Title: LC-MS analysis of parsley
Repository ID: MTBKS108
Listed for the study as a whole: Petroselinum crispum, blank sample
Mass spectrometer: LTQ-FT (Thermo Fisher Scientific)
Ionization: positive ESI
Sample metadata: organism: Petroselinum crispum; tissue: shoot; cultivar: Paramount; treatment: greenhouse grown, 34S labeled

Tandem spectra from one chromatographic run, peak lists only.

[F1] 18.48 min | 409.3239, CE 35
very strong: 391.0184
strong: 247.0189, 348.8930, 379.2427, 392.1588
medium: 118.0331, 169.1475, 185.7730, 200.1050, 215.9921, 226.8238, 241.2192, 245.1539, 252.8240, 259.1011, 260.9532, 262.2032, 263.1789, 263.8813, 274.9968, 280.0338, 287.1183, 319.1667, 335.0790, 343.1209, 347.0822, 351.4095, 373.8910, 392.9012
weak: 265.8866, 276.9572, 288.9858, 324.2931, 336.8445, 363.2770, 381.2063

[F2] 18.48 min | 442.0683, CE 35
very strong: 312.9416, 423.9739
strong: 244.0995, 269.1662, 282.7293, 365.1087, 367.8058, 378.0605, 398.3983, 401.1505, 405.7116, 418.2105, 423.0529
medium: 245.1568, 264.0389, 303.1686, 312.0015, 325.3248, 352.2853, 395.8108, 422.2605

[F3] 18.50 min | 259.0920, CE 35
very strong: 130.0536
weak: 213.0667, 222.8465, 241.1712

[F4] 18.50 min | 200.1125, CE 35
very strong: 181.9868, 182.9616
strong: 154.0891, 164.1605
medium: 84.0343, 97.0117, 98.0499, 140.1030, 146.0441, 151.9279, 158.0248, 158.9066, 170.1999, 172.0855, 190.8959
weak: 69.0232, 80.9136, 82.9775, 85.9406, 98.9291, 102.0936, 106.9559, 108.0502, 110.9937, 112.0640, 121.0235, 126.0242, 128.1544, 130.9804, 136.1056, 137.0482, 142.0845, 144.1717, 155.0298, 156.1490, 165.0230

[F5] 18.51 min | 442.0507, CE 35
very strong: 313.0399
strong: 234.2417, 267.8985, 275.9388, 319.9803, 351.1063, 354.0425, 367.9104, 387.0209, 393.9021, 397.3693, 398.2194, 415.7773, 424.0338
medium: 288.2594, 307.9577, 324.8535, 377.8922, 396.1244, 400.8856, 404.0994, 406.0479, 407.1785

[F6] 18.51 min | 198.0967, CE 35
very strong: 82.9504, 92.9912, 96.9661, 106.9538, 120.9946, 180.0143
strong: 66.8863, 68.9925, 81.0085, 86.0032, 94.9397, 100.0473, 111.0269, 114.0388, 128.0910, 163.1743
medium: 70.8813, 71.9685, 79.0610, 85.0001, 109.0129, 110.0984, 111.9943, 123.0368, 124.0754, 125.0520, 134.9921, 139.0996, 142.1247, 152.0411, 154.0478, 156.1693, 156.9507, 170.1576, 181.0356
weak: 189.0921

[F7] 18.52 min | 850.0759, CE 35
very strong: 673.8198

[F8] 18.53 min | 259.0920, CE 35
very strong: 130.0408
medium: 241.1299
weak: 83.9497, 213.1563

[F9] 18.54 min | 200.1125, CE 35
very strong: 181.9896
strong: 183.0754
medium: 68.9749, 82.9932, 95.0317, 121.8808, 128.0327, 136.0445, 152.0699, 154.0233, 158.1214, 164.0838, 170.0470, 172.1325
weak: 74.0617, 81.0043, 81.9810, 83.8803, 86.0728, 97.0274, 98.0080, 102.1285, 108.0068, 110.9162, 111.9851, 116.1205, 120.9589, 126.0298, 129.9623, 134.0190, 137.9097, 140.0875, 144.0203, 153.0109, 155.1730, 159.0443

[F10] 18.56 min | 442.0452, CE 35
very strong: 313.1230, 423.9173
strong: 280.0865, 367.7293
medium: 262.9828, 271.1346, 312.2595, 343.7738, 349.2384, 349.9446, 380.2011, 382.2055, 396.2411, 401.1787, 422.1479, 425.2675
weak: 244.0509, 252.2816

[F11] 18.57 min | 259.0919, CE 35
very strong: 129.9805
weak: 83.9243, 185.0464, 213.1938, 229.0518, 241.0942

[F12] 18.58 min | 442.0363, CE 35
very strong: 313.0500, 424.0256
strong: 344.1232, 368.9004, 395.8907, 400.8160
medium: 174.8969, 200.9241, 232.8722, 245.1702, 259.8077, 261.2042, 262.7669, 266.1032, 312.0889, 322.0753, 338.2949, 348.3101, 350.0440, 367.6957, 386.8015, 405.6986, 425.0426
weak: 329.9485

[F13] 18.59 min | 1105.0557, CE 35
very strong: 1006.8889

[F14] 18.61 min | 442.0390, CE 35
very strong: 313.0601, 424.0583
strong: 281.1333, 334.1031, 353.8933, 395.8691, 401.0210, 406.0031, 411.7944
medium: 129.9825, 215.9727, 242.2674, 251.1068, 287.3127, 302.8876, 323.2687, 332.1101, 343.9714, 369.0222, 380.1534, 385.8715, 389.1468, 415.3752, 418.4388, 425.2187

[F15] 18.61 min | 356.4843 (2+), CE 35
very strong: 338.3817
strong: 315.2612
medium: 118.1133, 157.1623, 176.2189, 225.2810, 227.2325, 253.1100, 260.5233, 292.0883, 292.8943, 296.6046, 310.0322, 310.9571, 314.4250, 320.9511, 326.2642, 333.2346, 339.2868, 583.0828
weak: 121.0374, 147.7190, 158.1231, 175.3242, 179.0017, 194.1481, 195.4897, 201.9633, 208.0750, 211.4175, 266.1084, 278.1766, 283.9712, 297.7677, 312.4065, 340.0777

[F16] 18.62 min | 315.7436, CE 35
very strong: 297.1008
strong: 153.9065, 250.0267, 254.0649, 255.1026, 268.8751, 269.9352, 271.0810, 273.1938, 274.0179, 274.9680, 298.0021, 300.1396
medium: 97.8653, 123.0964, 135.1160, 135.9822, 145.0743, 152.9945, 159.0863, 187.0062, 203.1704, 226.1960, 227.0993, 228.2231, 238.0631, 241.1922, 252.1362, 261.9969, 279.1879, 280.1293, 286.0067
weak: 141.0685, 231.1060, 267.0336, 298.7446

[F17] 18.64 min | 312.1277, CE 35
very strong: 182.8835
strong: 130.0361, 270.9655
medium: 146.9905, 164.9933, 277.3005, 293.8078, 294.7653
weak: 111.0908, 128.8680, 165.9358, 243.9652, 252.2923, 259.0936, 266.3279, 267.2270, 268.1129, 284.2107

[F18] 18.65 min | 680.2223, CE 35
very strong: 364.9238, 662.6058
strong: 211.1745, 298.8989, 472.6564, 486.9432, 530.2484, 661.5045
medium: 244.8725, 255.1246, 281.0671, 307.1086, 341.2405, 394.8707, 453.2747, 454.4198, 478.6647, 480.8813, 530.9738, 645.2282

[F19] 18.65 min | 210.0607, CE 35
very strong: 192.8007
medium: 174.8487
weak: 163.9715

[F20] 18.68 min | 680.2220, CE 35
very strong: 298.9666, 488.8188, 662.1576, 662.8651
strong: 305.1833, 323.0942, 364.8528, 453.2416, 496.9896, 508.4568, 512.2225, 512.9496, 531.2042
medium: 211.1031, 245.0240, 255.2965, 286.9747, 297.7932, 302.0444, 356.7090, 471.1368, 504.0070, 550.9761, 626.2606, 644.6033

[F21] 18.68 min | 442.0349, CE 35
very strong: 313.0096, 367.7119, 395.8213, 423.9309
strong: 133.0660, 244.7461, 312.3226, 325.1531, 342.0094, 369.3234, 383.1142, 397.4318, 409.9577
medium: 208.9387, 302.0015, 309.3803

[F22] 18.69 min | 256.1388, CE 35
very strong: 123.8817
strong: 238.1464, 239.0413
medium: 114.0832, 130.1329, 155.0579, 210.0423, 212.0914, 228.1796
weak: 84.9084, 97.0545, 127.0267, 156.0319, 159.9103, 167.8866, 171.1143, 174.9182, 177.1259, 180.9445, 187.0966, 190.8678, 196.0459, 199.8704, 215.1139

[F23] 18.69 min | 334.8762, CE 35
very strong: 289.0428, 317.0396
strong: 130.0080, 226.9392, 288.2718, 316.0671
medium: 152.1662, 173.0814, 188.0213, 206.1878, 211.1686, 237.1740, 261.0915, 273.1880, 274.1102, 274.9622, 276.7172, 290.9445, 297.9203, 307.3163
weak: 134.1719, 144.1653, 176.9954, 186.0454, 198.8051, 200.2244, 212.9659, 219.2273, 228.1566, 244.1490, 250.2129, 256.0527, 263.2989, 264.0511, 305.1671, 317.8915

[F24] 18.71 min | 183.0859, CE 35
very strong: 146.9738, 164.8785
strong: 141.9527
medium: 129.0058, 165.9715
weak: 68.9127, 86.9344, 98.9824, 110.9366, 136.9718

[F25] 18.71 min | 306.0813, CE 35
very strong: 130.0173
medium: 144.0757, 177.0103, 288.1804
weak: 201.1989, 204.1935, 217.2188, 244.0797, 260.0229, 270.0676, 289.0617

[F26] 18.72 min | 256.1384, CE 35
very strong: 123.9539
strong: 212.1294, 238.0507, 238.9406
medium: 113.9881, 130.0067, 131.1555, 155.0295, 196.0848, 210.1178, 228.0551
weak: 96.9910, 98.9977, 100.0235, 110.9462, 135.0324, 140.0175, 156.0932, 163.0556, 167.9620, 174.1173, 177.0932, 191.2211, 194.1187, 198.0613, 208.1491, 215.0622, 226.1082

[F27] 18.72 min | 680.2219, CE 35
very strong: 255.2251, 322.8504, 364.0114, 364.9677
strong: 280.8923, 299.1714, 306.8470, 394.8997, 453.9926, 454.8574, 469.9178, 471.2479, 472.0883, 472.8030, 479.9807, 545.9234, 643.9604, 645.0623, 662.1301, 662.8297
medium: 339.0120, 347.3469, 362.4261, 487.9110, 496.4736

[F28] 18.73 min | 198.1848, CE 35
very strong: 82.8929, 97.0061, 180.0113
strong: 68.9336, 78.9678, 80.9548, 92.9986, 94.9486, 100.0891, 106.9787, 110.9679, 114.0057, 121.0732, 128.0100, 162.8916
medium: 66.8970, 71.0463, 71.9933, 86.0054, 96.0849, 104.9997, 108.9447, 110.1421, 124.1252, 125.1314, 135.0446, 138.0614, 139.0177, 142.1330, 151.9876, 156.0939, 156.8535, 161.9660, 168.1214, 170.0601, 181.1082

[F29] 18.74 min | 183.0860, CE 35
very strong: 147.0358, 164.9494
strong: 141.9334
medium: 128.9853, 165.9614
weak: 68.9949, 86.9890, 98.9774, 111.0397, 136.9964

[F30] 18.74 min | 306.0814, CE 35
very strong: 129.9846
medium: 144.0677, 288.0420
weak: 143.0473, 177.1279, 202.1311, 203.0839, 204.1093, 213.8229, 226.1092, 247.2082, 253.0169, 258.1038, 259.2754, 259.9272, 260.9502, 261.9477, 277.8729, 287.2391, 289.1996

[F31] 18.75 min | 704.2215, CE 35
very strong: 219.1213, 287.0006, 364.9106
strong: 260.9965, 450.7554, 520.7538, 632.1483
medium: 250.8722, 257.2585, 258.9814, 318.7082, 328.9224, 347.0134, 375.1418, 431.1984, 474.7838, 527.9939, 538.8838, 574.7713, 596.9169, 633.0894, 650.8618, 668.3703
weak: 241.1724, 242.9980, 299.1534, 374.3308, 414.9314, 686.1420

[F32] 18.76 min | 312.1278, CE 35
very strong: 183.0462, 270.9529
strong: 130.0739, 294.2259
medium: 128.9342, 147.0081, 165.0299, 223.9675, 234.1605, 267.0410, 276.2347, 295.2308, 302.8602
weak: 94.8819, 96.9978, 114.8593, 118.1122, 181.0634, 222.0664, 246.1509, 253.1030, 259.2061, 266.1287, 268.3044, 277.1675, 284.0874, 293.2554, 297.0310, 297.9575

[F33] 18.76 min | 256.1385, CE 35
very strong: 124.0190
strong: 210.0562, 212.1574, 238.0687, 239.0031
medium: 114.0038, 130.0275, 155.0083, 196.1357, 228.1304
weak: 97.0310, 108.8676, 116.1312, 126.9131, 128.0607, 131.1475, 134.1286, 136.9302, 142.1688, 147.9137, 161.0646, 162.0064, 168.1127, 173.1566, 186.0355, 191.1370, 194.1408, 194.8908, 200.2164, 215.1799, 221.2222, 246.7435

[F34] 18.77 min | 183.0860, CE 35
very strong: 146.9234, 164.9700
strong: 141.9559
medium: 128.9232, 166.0309
weak: 68.9283, 98.9923, 110.8911, 137.0749

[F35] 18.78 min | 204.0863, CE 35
very strong: 59.9195, 113.9484, 125.9558, 144.9453, 168.0032, 186.0363
strong: 84.8911, 138.0012, 144.0610, 155.9044, 158.1089, 162.9588, 187.1117
medium: 82.8953, 83.9511, 95.9898, 97.0831, 126.9489, 148.0984, 150.0409, 162.1604, 176.1841, 180.9777, 195.2056
weak: 98.1117, 99.0688, 105.1419, 108.1223, 108.9594, 117.0820, 119.0853, 132.0594, 133.1588, 133.9300, 173.0337, 189.9032

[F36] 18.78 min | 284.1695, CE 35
very strong: 248.9467
strong: 230.8957, 248.0390, 266.1021
medium: 94.9571, 96.9207, 106.9400, 108.9361, 126.9180, 144.9176, 149.0291, 152.0643, 163.1617, 177.0834, 237.9179, 239.1140, 256.2342, 265.2838, 267.1750, 270.1813
weak: 92.9582, 110.1132, 121.0892, 140.9225, 151.1074, 165.0284, 180.1384, 182.1337, 194.8673, 196.1212, 202.7955, 205.0803, 222.9293, 227.0995, 269.0872, 274.7180

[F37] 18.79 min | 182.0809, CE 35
very strong: 164.9261
strong: 135.9994

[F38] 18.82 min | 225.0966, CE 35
very strong: 206.9497, 209.0105
strong: 104.9429, 183.9804, 189.0163, 196.9905, 208.2309
medium: 147.0017, 161.0725, 163.0525, 165.1185, 167.1111, 179.1435, 180.1014, 182.9466, 193.0631, 204.0863, 210.9371
weak: 94.9383, 98.8915, 108.8490, 111.1116, 115.0458, 123.0437, 125.9485, 127.0100, 137.1105, 138.1487, 151.0445, 153.1858, 162.2055, 177.1287, 181.0397, 189.7789, 195.0075, 216.0410

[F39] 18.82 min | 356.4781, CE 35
very strong: 117.9287, 310.9246, 315.1393, 337.8071, 339.1821
strong: 177.0999, 193.9689, 227.2899, 241.1969, 252.0872, 270.9731, 281.1685, 295.9760, 313.1736, 325.1246, 340.1681
medium: 129.9453, 145.0922, 148.8269, 180.8511, 253.8520, 296.7165, 297.3555, 308.2279, 309.8518, 312.3188, 329.3313, 336.2866

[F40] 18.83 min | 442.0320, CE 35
very strong: 265.0909, 313.1089, 319.0867, 321.7494, 350.0416, 383.1534, 396.0197, 424.2510
strong: 225.7814, 280.2952, 315.0994, 325.9467, 351.0056, 364.9961, 367.9344, 396.9379, 401.3713, 406.1850, 414.2263, 425.2711, 425.9381
medium: 271.2381, 279.1634
